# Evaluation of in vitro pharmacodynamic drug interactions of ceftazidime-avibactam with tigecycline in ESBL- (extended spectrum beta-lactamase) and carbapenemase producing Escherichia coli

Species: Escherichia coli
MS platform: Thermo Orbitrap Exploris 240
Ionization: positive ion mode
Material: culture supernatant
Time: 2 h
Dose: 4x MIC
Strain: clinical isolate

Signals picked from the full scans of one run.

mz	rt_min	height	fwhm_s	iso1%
305.149	1.68	3.4e6	4	-
598.344	1.68	3.1e6	3	-
402.223	1.68	3.0e6	5	26
293.149	1.68	2.8e6	4	-
349.176	1.68	2.4e6	4	-
329.171	1.68	2.3e6	5	-
158.117	1.68	2.1e6	5	-
402.238	1.68	2.0e6	3	-
330.202	1.68	2.0e6	4	-
400.244	1.68	1.9e6	4	-
228.123	1.68	1.9e6	4	-
212.092	1.68	1.7e6	4	-
323.160	1.68	1.7e6	3	-
411.260	1.68	1.6e6	5	-
214.107	1.68	1.5e6	4	-
337.176	1.68	1.5e6	5	-
325.176	1.68	1.5e6	4	-
420.249	1.68	1.4e6	5	-
346.176	1.68	1.4e6	4	-
442.255	1.68	1.3e6	4	-
172.097	1.68	1.3e6	5	-
406.234	1.68	1.2e6	3	-
331.186	1.68	1.2e6	3	-
385.244	1.68	1.1e6	4	-
686.397	1.68	1.1e6	5	-
478.254	1.68	1.1e6	5	-
372.191	1.68	1.1e6	4	-
456.270	1.68	9.6e5	4	-
285.181	1.68	9.2e5	6	-
430.254	1.68	8.8e5	5	-
254.150	1.68	8.1e5	5	-
298.176	1.68	7.7e5	7	-
501.291	1.68	7.7e5	7	-
398.228	1.68	7.6e5	3	-
140.070	1.68	7.5e5	8	-
156.102	1.68	7.3e5	6	-
418.197	1.68	7.3e5	6	-
471.281	1.68	7.3e5	7	-
587.364	1.68	7.2e5	5	-
310.176	1.68	7.0e5	6	-
273.127	1.68	6.8e5	7	-
464.238	1.68	6.6e5	6	-
368.218	1.68	6.3e5	3	-
358.176	1.68	5.8e5	4	-
197.128	1.69	6.6e6	4	-
484.265	1.69	6.4e6	3	-
247.111	1.69	5.9e6	4	-
225.123	1.69	5.7e6	4	13
324.192	1.69	5.7e6	4	-
295.111	1.69	5.3e6	3	-
328.186	1.69	5.0e6	4	-
72.081	1.69	4.9e6	7	-
183.092	1.69	4.5e6	4	-
201.123	1.69	4.1e6	4	-
211.108	1.69	3.9e6	5	-
424.244	1.69	3.8e6	4	19
390.202	1.69	3.7e6	4	-
438.260	1.69	3.6e6	4	-
183.113	1.69	3.3e6	4	-
377.171	1.69	3.3e6	4	-
261.090	1.69	3.1e6	4	-
290.113	1.69	2.9e6	3	-
338.207	1.69	2.8e6	4	-
370.197	1.69	2.8e6	5	-
298.118	1.69	2.8e6	6	-
468.234	1.69	2.6e6	4	-
326.171	1.69	2.6e6	4	-
301.176	1.69	2.5e6	3	-
229.118	1.69	2.4e6	14	-
365.170	1.69	2.2e6	3	-
60.044	1.69	2.2e6	8	-
452.218	1.69	2.1e6	4	-
277.154	1.69	2.1e6	4	-
372.213	1.69	2.1e6	4	-
600.396	1.69	2.0e6	5	33
123.055	1.69	1.9e6	5	-
699.464	1.69	1.9e6	4	-
208.097	1.69	1.9e6	4	-
242.150	1.69	1.8e6	5	-
137.107	1.69	1.7e6	7	-
167.081	1.69	1.5e6	6	-
371.229	1.69	1.5e6	4	-
313.176	1.69	1.5e6	4	-
228.134	1.69	1.4e6	8	-
408.213	1.69	1.4e6	7	-
343.199	1.69	1.3e6	3	-
157.097	1.69	1.3e6	5	-
364.184	1.69	1.2e6	4	-
233.095	1.69	1.1e6	6	-
287.160	1.69	1.1e6	4	-
231.113	1.69	1.1e6	3	-
747.392	1.69	1.0e6	3	-
169.097	1.69	9.7e5	7	-
182.081	1.69	9.4e5	5	-
367.186	1.69	9.3e5	5	-
450.223	1.69	8.9e5	5	-
308.160	1.69	8.6e5	3	-
380.158	1.69	8.4e5	3	-
657.417	1.69	7.9e5	5	-
365.207	1.69	7.9e5	7	-
84.043	1.69	7.6e5	3	-
115.086	1.69	6.9e5	14	-
129.102	1.69	6.7e5	11	-
397.244	1.69	6.5e5	7	-
378.202	1.69	6.5e5	4	-
249.123	1.69	6.4e5	6	-
399.224	1.69	6.3e5	7	-
592.345	1.69	6.1e5	4	-
256.166	1.69	5.8e5	7	-
412.223	1.71	6.8e6	4	21
210.135	1.71	5.9e6	3	-
620.365	1.71	4.9e6	4	31
443.323	1.71	2.2e6	5	-
669.417	1.71	2.0e6	6	-
572.365	1.71	1.9e6	6	34
683.433	1.71	1.9e6	6	-
685.449	1.71	1.8e6	4	-
126.055	1.71	1.8e6	6	-
455.322	1.71	1.7e6	4	-
782.501	1.71	1.6e6	4	-
130.050	1.71	1.4e6	155	-
618.352	1.71	1.3e6	4	-
187.108	1.71	1.2e6	6	-
337.223	1.71	7.9e5	6	-
634.380	1.71	6.4e5	6	-
185.092	1.72	6.3e6	5	-
452.277	1.72	2.2e6	6	-
552.375	1.72	1.9e6	6	24
276.134	1.72	1.6e6	3	-
523.258	1.72	1.3e6	3	-
482.297	1.72	1.3e6	4	-
189.102	1.72	1.0e6	4	-
169.133	1.72	7.9e5	6	-
227.103	1.74	4.5e6	6	12
406.197	1.74	4.3e6	8	27
209.092	1.74	2.7e6	8	-
784.553	1.74	1.7e6	19	-
245.179	1.74	1.2e6	14	-
303.155	1.74	8.9e5	6	-
245.175	1.74	7.4e5	20	-
683.469	1.74	7.3e5	6	-
382.139	1.75	3.5e6	5	20
782.537	1.75	1.9e6	21	-
364.129	1.75	9.4e5	5	-
626.318	1.75	7.8e5	4	56
263.150	1.75	7.6e5	6	-
87.100	1.75	6.8e5	22	-
650.375	1.77	1.3e6	6	33
220.118	1.77	1.1e6	7	-
226.119	1.77	8.0e5	5	-
369.165	1.78	1.9e6	17	18
881.605	1.78	1.0e6	8	63
129.066	1.78	8.8e5	3	-
351.155	1.78	8.3e5	5	-
156.113	1.78	8.3e5	6	-
175.108	1.78	6.0e5	14	-
629.374	1.80	2.7e6	10	35
768.522	1.80	2.1e6	14	43
120.081	1.80	1.6e6	9	-
560.401	1.80	1.4e6	18	33
573.349	1.80	7.3e5	15	-
483.260	1.80	6.3e5	7	-
245.194	1.82	1.4e6	18	-
176.092	1.82	8.5e5	6	-
158.081	1.82	8.4e5	7	-
360.158	1.83	4.8e6	8	17
604.336	1.83	2.2e6	8	32
227.081	1.83	1.9e6	6	14
663.359	1.83	1.3e6	7	26
643.438	1.83	1.2e6	17	42
615.359	1.83	1.1e6	18	-
192.102	1.83	9.9e5	7	-
638.321	1.83	6.8e5	7	-
71.085	1.83	6.4e5	5	-
272.160	1.85	2.9e6	15	-
179.118	1.85	1.1e6	6	-
167.118	1.85	1.1e6	15	-
516.339	1.85	9.1e5	13	-
137.107	1.86	2.1e6	7	-
419.181	1.86	2.1e6	7	30
489.273	1.86	1.9e6	8	29
122.073	1.86	1.3e6	5	-
352.132	1.86	7.9e5	10	-
756.522	1.86	7.6e5	16	-
124.070	1.86	6.9e5	5	-
125.107	1.86	6.4e5	8	-
149.107	1.88	1.2e6	12	-
479.262	1.88	1.0e6	11	-
378.148	1.88	7.7e5	5	-
667.401	1.88	6.7e5	15	-
267.170	1.88	6.0e5	8	-
475.258	1.88	5.8e5	7	-
463.289	1.89	1.9e6	14	28
101.107	1.89	1.8e6	6	-
195.076	1.89	1.4e6	6	-
323.139	1.91	1.7e6	7	-
400.255	1.91	1.4e6	10	-
212.103	1.91	1.1e6	6	-
341.190	1.91	8.3e5	17	-
434.239	1.91	7.9e5	7	-
785.556	1.91	7.8e5	18	-
268.129	1.91	7.5e5	20	-
320.124	1.92	6.2e6	6	15
105.070	1.92	5.0e6	6	-
122.096	1.92	4.2e6	6	-
302.113	1.92	2.2e6	6	-
590.329	1.92	9.7e5	14	38
564.302	1.92	9.3e5	7	-
507.242	1.92	8.5e5	9	-
691.450	1.92	7.0e5	9	-
550.287	1.92	5.9e5	9	-
582.312	1.94	1.1e6	10	36
314.207	1.96	6.5e6	20	17
245.149	1.96	6.4e6	11	11
332.331	1.96	5.3e6	106	27
340.186	1.96	4.8e6	15	-
199.144	1.96	4.8e6	19	12
227.102	1.96	4.2e6	7	11
491.286	1.96	4.1e6	24	27
471.244	1.96	3.1e6	26	25
245.192	1.96	2.9e6	4	-
473.275	1.96	2.9e6	13	37
487.312	1.96	2.7e6	8	24
330.238	1.96	2.6e6	18	-
360.212	1.96	2.6e6	82	19
245.177	1.96	2.3e6	7	-
120.081	1.96	2.3e6	6	-
510.328	1.96	2.2e6	21	28
570.349	1.96	2.1e6	17	30
356.218	1.96	2.0e6	5	-
459.260	1.96	1.7e6	29	-
392.254	1.96	1.7e6	3	-
251.157	1.96	1.7e6	8	-
376.186	1.96	1.6e6	5	-
378.238	1.96	1.6e6	7	-
399.260	1.96	1.6e6	27	-
251.141	1.96	1.5e6	11	-
473.296	1.96	1.4e6	13	25
412.222	1.96	1.4e6	5	-
327.210	1.96	1.0e6	20	-
247.190	1.96	9.5e5	16	-
403.150	1.96	9.5e5	10	-
558.349	1.96	9.3e5	8	-
245.196	1.96	9.2e5	11	-
783.540	1.96	8.7e5	15	-
521.296	1.96	8.6e5	6	-
519.244	1.96	8.4e5	11	-
503.216	1.96	8.4e5	14	-
635.339	1.96	7.7e5	8	-
341.207	1.96	7.3e5	21	-
423.260	1.96	7.2e5	27	-
346.233	1.96	6.9e5	16	-
273.164	1.96	6.3e5	4	-
429.234	1.96	6.0e5	19	-
428.294	1.96	5.9e5	19	-
469.229	1.96	5.9e5	8	-
209.128	1.96	5.8e5	20	-
584.365	1.97	4.7e6	8	31
374.228	1.97	1.2e6	59	-
201.160	1.97	7.5e5	7	-
305.170	1.97	7.1e5	14	-
681.417	1.99	1.1e6	11	-
175.086	1.99	8.0e5	6	-
346.143	1.99	6.0e5	18	-
355.150	1.99	6.0e5	15	-
244.202	1.99	5.9e5	8	-
216.142	2.02	7.5e5	16	-
120.081	2.03	1.8e6	6	-
440.181	2.03	1.5e6	10	31
273.127	2.03	1.1e6	8	-
231.162	2.03	9.7e5	14	-
226.118	2.03	6.2e5	7	-
659.469	2.05	5.3e6	13	37
298.176	2.05	1.0e6	12	-
251.142	2.05	9.3e5	24	-
339.166	2.05	8.1e5	13	-
675.464	2.05	6.8e5	11	-
228.419	2.05	6.4e5	32	-
199.180	2.06	7.0e6	11	15
671.469	2.06	5.5e6	14	42
344.241	2.06	1.8e6	12	-
719.469	2.06	1.8e6	8	36
314.171	2.06	9.8e5	13	-
97.076	2.06	9.2e5	5	-
366.236	2.08	3.8e6	12	19
709.482	2.08	3.2e6	7	48
382.210	2.08	2.7e6	10	18
247.111	2.08	8.3e5	9	-
443.250	2.08	6.2e5	30	-
86.064	2.08	6.1e5	10	-
293.113	2.09	2.5e6	6	16
86.095	2.09	2.3e6	15	-
622.416	2.09	1.6e6	16	-
76.389	2.09	8.2e5	7	-
371.207	2.09	8.0e5	8	-
585.433	2.09	7.5e5	8	-
725.456	2.09	7.5e5	7	-
679.437	2.09	7.1e5	14	-
588.432	2.11	5.6e6	11	34
574.417	2.11	5.4e6	10	33
345.251	2.11	2.6e6	8	-
165.102	2.11	1.7e6	9	-
608.401	2.11	8.0e5	8	-
87.100	2.11	6.1e5	7	-
185.165	2.13	3.1e6	13	14
707.467	2.13	1.5e6	9	37
342.223	2.13	1.4e6	12	-
212.103	2.13	1.1e6	8	-
606.387	2.13	8.6e5	14	29
326.243	2.13	7.7e5	12	-
120.081	2.14	2.4e6	5	-
419.181	2.14	2.1e6	9	-
228.416	2.14	8.2e5	6	-
74.060	2.14	8.0e5	121	-
715.430	2.14	7.8e5	5	-
623.420	2.14	6.0e5	19	-
342.252	2.16	1.7e6	12	-
392.181	2.17	2.5e6	13	32
364.220	2.17	1.5e6	12	-
277.122	2.17	1.3e6	10	-
380.194	2.17	1.0e6	15	-
170.081	2.17	9.2e5	12	-
714.427	2.17	8.1e5	9	-
269.186	2.17	7.7e5	8	-
369.213	2.17	7.3e5	15	-
780.521	2.17	6.5e5	15	-
70.064	2.19	2.7e6	13	-
102.102	2.19	1.4e6	6	-
123.091	2.19	6.9e5	13	-
365.207	2.19	6.6e5	19	-
677.422	2.19	5.9e5	7	-
211.144	2.20	2.5e6	27	-
343.236	2.20	2.2e6	10	-
712.411	2.20	1.4e6	10	59
231.162	2.20	1.1e6	16	-
705.451	2.20	7.6e5	12	34
70.065	2.22	3.8e6	87	-
120.081	2.22	3.2e6	11	-
456.234	2.22	2.0e6	11	20
183.149	2.22	1.6e6	13	-
570.385	2.22	1.5e6	10	40
306.144	2.22	1.5e6	9	17
279.134	2.22	1.2e6	15	-
657.454	2.23	4.3e6	10	30
289.154	2.23	4.2e6	8	18
372.184	2.23	2.6e6	23	-
408.249	2.23	2.3e6	11	21
470.297	2.23	1.0e6	47	31
323.139	2.23	1.0e6	7	-
337.195	2.23	7.8e5	10	-
647.375	2.23	5.8e5	8	57
669.453	2.25	3.6e6	13	40
649.343	2.25	2.7e6	9	40
514.323	2.25	2.0e6	48	37
592.381	2.25	1.6e6	11	34
251.153	2.26	2.9e6	7	-
342.227	2.26	1.9e6	10	-
219.080	2.26	1.1e6	9	-
271.165	2.26	1.0e6	10	-
215.102	2.26	9.8e5	17	-
280.167	2.26	9.3e5	7	-
557.332	2.26	6.0e5	7	-
410.171	2.28	1.4e6	7	24
251.142	2.28	1.2e6	25	-
768.521	2.28	1.1e6	9	46
135.091	2.28	8.6e5	7	-
289.139	2.28	8.6e5	7	-
229.162	2.28	7.7e5	6	-
303.170	2.28	7.4e5	7	-
468.234	2.28	7.3e5	11	-
224.092	2.28	6.8e5	7	-
353.170	2.28	6.5e5	19	-
482.297	2.30	1.4e6	11	36
601.344	2.33	2.0e6	22	36
300.155	2.33	1.9e6	12	15
231.162	2.33	1.0e6	9	-
403.153	2.33	8.9e5	10	-
539.286	2.33	6.3e5	10	-
259.129	2.33	6.2e5	7	-
362.210	2.33	5.8e5	11	-
377.145	2.34	9.1e5	7	-
331.150	2.34	7.1e5	5	-
139.050	2.36	3.0e6	7	8
229.149	2.36	7.9e5	6	-
677.434	2.37	1.0e6	8	36
378.238	2.37	9.7e5	12	27
449.273	2.37	9.7e5	8	26
337.223	2.37	8.1e5	13	-
87.100	2.37	7.3e5	9	-
505.301	2.39	6.1e6	12	33
277.118	2.39	2.9e6	11	17
754.506	2.39	1.9e6	8	40
303.191	2.39	9.9e5	10	-
658.399	2.39	9.3e5	17	-
553.228	2.39	7.0e5	7	-
374.171	2.39	5.9e5	14	-
698.395	2.40	1.6e6	11	30
599.328	2.40	1.5e6	14	38
621.323	2.40	1.1e6	19	42
209.128	2.40	9.0e5	17	-
